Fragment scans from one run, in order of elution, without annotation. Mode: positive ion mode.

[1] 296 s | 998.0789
101.0721 (22), 136.0758 (32), 197.1279 (16), 211.1440 (20), 231.1696 (21), 249.1596 (41), 258.1083 (55), 277.1546 (32), 292.1287 (21), 405.2132 (83), 421.1714 (18), 441.3077 (37), 534.2560 (68), 535.2576 (21), 730.3756 (16), 730.9543 (18), 731.4553 (16), 843.4604 (23), 882.4963 (20), 882.9977 (16), 939.5435 (16), 998.0797 (100)

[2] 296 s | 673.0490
70.0673 (19), 84.0458 (14), 86.0994 (25), 110.0723 (14), 129.1011 (11), 136.0758 (100), 169.1355 (15), 211.1434 (12), 217.1342 (14), 223.1574 (10), 227.1060 (10), 230.1123 (18), 231.1697 (24), 240.0946 (10), 241.0821 (11), 249.1599 (39), 258.1082 (27), 277.1523 (17), 292.1286 (12), 405.2104 (18), 406.2160 (10), 534.2558 (18)

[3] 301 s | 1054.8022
129.1024 (28), 136.0766 (58), 157.1340 (56), 185.1278 (31), 226.1180 (32), 244.0938 (44), 292.1289 (41), 299.1711 (43), 357.1788 (27), 389.1822 (25), 405.2128 (33), 428.2155 (100), 429.2136 (25), 464.7535 (32), 541.2997 (29), 761.9323 (40), 906.9974 (37), 907.4886 (41), 928.5013 (59), 929.5046 (32), 1042.5439 (37), 1054.8022 (28)

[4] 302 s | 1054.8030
86.0979 (37), 136.0760 (88), 157.1345 (28), 183.1499 (29), 199.1805 (38), 211.1437 (31), 227.1752 (69), 244.0924 (34), 258.1090 (28), 292.1293 (95), 299.1706 (30), 390.2386 (30), 405.2139 (43), 421.1714 (53), 428.2136 (65), 441.3070 (50), 518.2979 (41), 534.2554 (30), 647.3406 (100), 648.3440 (30), 907.4889 (27), 928.5009 (34)

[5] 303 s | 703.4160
86.0981 (53), 136.0758 (100), 169.1330 (32), 181.0975 (43), 183.1507 (32), 197.1281 (23), 199.1812 (75), 211.1459 (20), 227.1755 (86), 228.1767 (23), 231.1710 (74), 258.1080 (37), 292.1291 (92), 390.2404 (25), 405.2132 (23), 407.2633 (16), 421.1719 (52), 518.2976 (25), 534.2575 (20), 647.3380 (47), 648.3461 (16), 683.4028 (14)

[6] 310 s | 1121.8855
120.0816 (46), 136.0760 (58), 169.1334 (100), 185.1654 (58), 197.1286 (91), 211.1440 (44), 213.1599 (67), 231.1706 (68), 258.1100 (48), 292.1303 (46), 310.2129 (98), 421.1731 (58), 441.3081 (94), 730.9530 (98), 731.4531 (70), 731.9565 (46), 744.0822 (56), 830.7969 (49), 1008.2114 (42), 1008.5484 (59), 1008.8806 (67), 1094.6727 (51)

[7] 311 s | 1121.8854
120.0814 (48), 136.0760 (63), 169.1335 (100), 185.1659 (46), 197.1289 (85), 211.1437 (37), 213.1598 (60), 231.1704 (59), 258.1082 (43), 292.1288 (38), 310.2122 (75), 421.1729 (46), 441.3064 (77), 615.8726 (36), 730.9547 (76), 731.4565 (70), 743.7473 (35), 744.0796 (41), 830.7958 (34), 1008.5484 (39), 1008.8848 (38), 1094.6713 (44)

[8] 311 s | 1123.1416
86.0978 (42), 120.0810 (59), 136.0752 (71), 169.1340 (87), 185.1661 (49), 197.1288 (100), 213.1604 (65), 231.1708 (63), 258.1080 (44), 292.1301 (56), 310.2131 (91), 421.1713 (57), 441.3073 (83), 730.9534 (92), 731.4568 (75), 744.0811 (46), 744.4140 (40), 793.1017 (43), 1008.5455 (59), 1008.8827 (43), 1094.6737 (43), 1115.1183 (42)

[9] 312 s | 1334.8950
226.1194 (18), 231.1712 (19), 441.3083 (44), 673.3393 (19), 693.8407 (48), 694.3453 (44), 694.8487 (18), 730.9539 (60), 731.4541 (48), 731.9564 (26), 798.9100 (100), 799.4104 (96), 799.9124 (49), 800.4069 (25), 1024.5059 (18), 1094.6738 (30), 1095.6768 (21), 1135.0691 (19), 1135.5695 (25), 1136.0750 (20), 1151.6935 (44), 1152.7015 (38)

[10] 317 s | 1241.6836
231.1705 (50), 441.3078 (100), 613.8014 (51), 649.3228 (89), 649.8239 (55), 722.8578 (48), 730.9542 (83), 731.4529 (61), 734.3717 (86), 734.8759 (58), 807.9073 (72), 808.4096 (56), 864.4531 (84), 864.9537 (83), 920.9926 (55), 921.4975 (55), 1094.6713 (47), 1131.0760 (66), 1131.5767 (76), 1151.6931 (96), 1152.6985 (65), 1241.6831 (56)

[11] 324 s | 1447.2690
197.1283 (43), 211.1439 (27), 217.1319 (41), 231.1709 (42), 233.0960 (50), 245.1290 (47), 328.1674 (25), 441.3091 (82), 475.2178 (28), 673.3381 (29), 730.9540 (100), 731.4566 (88), 731.9578 (39), 893.4210 (29), 898.5499 (29), 998.4727 (24), 1094.6692 (49), 1095.6774 (36), 1151.6932 (91), 1152.7026 (60), 1153.7023 (24), 1218.5878 (26)

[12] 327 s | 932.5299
86.0984 (39), 136.0756 (100), 169.1336 (84), 183.1496 (48), 197.1291 (65), 211.1437 (57), 231.1704 (91), 258.1085 (38), 292.1294 (61), 339.2022 (47), 410.2411 (35), 421.1700 (35), 441.3076 (48), 541.2823 (40), 667.8447 (47), 668.3468 (45), 688.3512 (34), 730.9535 (40), 731.4570 (36), 801.4333 (63), 914.5162 (76), 915.5186 (40)

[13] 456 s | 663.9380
89.0624 (83), 102.0687 (16), 124.0791 (11), 133.0858 (100), 144.0771 (41), 166.0922 (28), 177.1134 (76), 184.0742 (37), 221.1370 (25), 257.2434 (14), 289.1625 (19), 301.2768 (12), 333.1948 (11), 377.2155 (18), 385.2547 (13)

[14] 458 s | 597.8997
73.0667 (11), 80.0552 (15), 85.1024 (16), 89.0617 (78), 102.0677 (27), 117.0906 (10), 133.0862 (100), 144.0779 (33), 146.0929 (18), 155.0986 (11), 166.0887 (24), 168.1049 (8), 177.1113 (50), 178.1157 (16), 221.1374 (21), 333.1863 (26), 377.2125 (25), 595.3747 (9)

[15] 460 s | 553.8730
58.0457 (13), 89.0600 (56), 102.0677 (18), 133.0875 (100), 144.0784 (14), 166.0933 (35), 177.1129 (50), 199.1257 (15), 289.1613 (20), 333.1962 (26), 377.2131 (16)

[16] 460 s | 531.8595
80.0554 (36), 87.0462 (16), 89.0608 (93), 133.0854 (100), 166.0917 (19), 177.1118 (64), 199.1291 (14), 221.1389 (22), 289.1632 (19), 333.1848 (49), 375.1965 (14), 377.2132 (16)

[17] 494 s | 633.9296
89.0636 (63), 133.0847 (100), 144.0804 (38), 166.0883 (27), 177.1141 (63), 377.2168 (32)

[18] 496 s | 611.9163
89.0599 (32), 133.0868 (100), 177.1120 (52), 365.1154 (30), 421.2404 (40)

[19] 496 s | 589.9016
89.0613 (29), 124.0825 (33), 133.0839 (100), 166.0919 (22), 177.1130 (38), 184.0719 (87), 333.1878 (26), 367.2504 (36), 377.2178 (34), 587.5444 (91)

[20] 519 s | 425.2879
365.1082 (10), 425.2872 (100)

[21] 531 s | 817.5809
184.0746 (23), 395.2724 (10), 445.2924 (100), 446.2966 (24), 447.2993 (5), 629.5526 (5)

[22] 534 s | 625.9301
184.0736 (25), 540.0047 (9), 541.0111 (11), 559.0189 (5), 622.0299 (29), 623.0323 (100), 624.0319 (19)

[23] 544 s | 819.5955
184.0738 (26), 365.1090 (5), 421.2930 (100), 422.2965 (28), 423.2963 (5)

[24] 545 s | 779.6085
146.9810 (5), 184.0722 (26), 365.1117 (6), 381.2966 (9), 421.2931 (100), 422.2981 (26), 599.5029 (5), 723.4941 (7), 724.4966 (6)

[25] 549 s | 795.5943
184.0721 (21), 409.2930 (100), 410.2950 (26), 411.2967 (5)

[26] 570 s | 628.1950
167.0562 (6), 223.0644 (49), 224.0654 (8), 225.0424 (41), 226.0404 (7), 281.0498 (13), 285.0085 (50), 286.0080 (13), 287.0034 (7), 299.0630 (62), 300.0644 (18), 301.0624 (7), 341.0119 (11), 355.0711 (100), 356.0692 (34), 357.0669 (18), 359.0265 (29), 360.0312 (10), 371.1044 (18), 372.1029 (13), 373.0908 (8), 429.0927 (7)

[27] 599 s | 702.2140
149.0458 (11), 167.0549 (14), 223.0627 (39), 225.0437 (28), 281.0550 (11), 285.0085 (33), 286.0076 (9), 297.0827 (12), 299.0612 (41), 300.0623 (16), 341.0183 (11), 355.0688 (100), 356.0729 (36), 357.0668 (15), 359.0293 (51), 360.0298 (15), 361.0267 (9), 365.1053 (15), 371.0996 (29), 372.1026 (13), 429.0894 (22), 430.0882 (15)

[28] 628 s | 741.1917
73.0470 (8), 149.0447 (27), 167.0556 (32), 168.0603 (7), 221.0874 (8), 225.0429 (23), 239.0949 (29), 281.0509 (15), 285.0120 (14), 299.0626 (100), 300.0619 (29), 301.0596 (19), 341.0197 (17), 344.9738 (17), 355.0704 (16), 359.0280 (61), 360.0297 (15), 361.0312 (8), 415.0356 (26), 416.0338 (10), 429.0854 (8), 601.5146 (7)

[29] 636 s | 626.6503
291.9331 (4), 309.9506 (5), 365.1000 (8), 394.9695 (6), 478.9883 (7), 479.9986 (5), 540.0034 (7), 541.0074 (13), 542.0145 (8), 559.0204 (9), 623.0308 (100), 624.0308 (82), 625.0316 (7)

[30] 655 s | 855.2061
223.0632 (12), 224.0661 (6), 225.0418 (7), 285.0103 (16), 299.0643 (27), 300.0633 (10), 301.0586 (20), 355.0725 (32), 356.0716 (22), 357.0671 (23), 358.0690 (6), 359.0301 (20), 360.0275 (13), 361.0257 (12), 365.1062 (6), 371.1020 (8), 372.1054 (8), 373.0970 (8), 429.0884 (10), 430.0945 (6), 431.0868 (6), 855.2034 (100)

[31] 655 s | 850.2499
167.0534 (8), 223.0639 (18), 224.0636 (6), 225.0420 (18), 281.0514 (11), 285.0112 (21), 297.0801 (7), 299.0599 (32), 300.0653 (8), 355.0702 (100), 356.0708 (33), 357.0705 (19), 358.0683 (6), 359.0291 (33), 360.0257 (8), 361.0228 (6), 365.1031 (6), 371.1009 (35), 372.1034 (13), 429.0906 (30), 430.0923 (9), 445.1221 (9)

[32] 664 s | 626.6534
332.9561 (4), 353.9609 (5), 394.9728 (5), 478.9907 (12), 540.0095 (5), 541.0075 (18), 542.0157 (10), 622.0354 (5), 623.0319 (100), 624.0351 (51), 625.0381 (7)

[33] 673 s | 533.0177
336.8034 (12), 365.1063 (100), 366.1076 (20), 426.7970 (5), 531.4895 (13)

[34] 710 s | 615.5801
365.1088 (3), 615.5815 (100)

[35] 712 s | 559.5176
365.1048 (17), 559.5165 (100)

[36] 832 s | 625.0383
477.9889 (4), 540.0067 (11), 558.0168 (4), 622.0292 (100), 623.0326 (17)

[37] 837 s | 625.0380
477.9888 (5), 540.0062 (12), 558.0171 (4), 622.0289 (100), 623.0317 (18)

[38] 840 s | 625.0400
477.9885 (5), 540.0060 (12), 558.0157 (4), 622.0287 (100), 623.0317 (18)

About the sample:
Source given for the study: food metagenome
Mass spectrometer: maXis
Study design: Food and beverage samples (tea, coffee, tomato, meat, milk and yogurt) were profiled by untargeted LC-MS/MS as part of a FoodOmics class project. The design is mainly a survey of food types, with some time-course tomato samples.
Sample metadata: method: C18 reversed-phase UHPLC, maXis Impact, positive mode; extract: ethanol; material: yogurt
Title: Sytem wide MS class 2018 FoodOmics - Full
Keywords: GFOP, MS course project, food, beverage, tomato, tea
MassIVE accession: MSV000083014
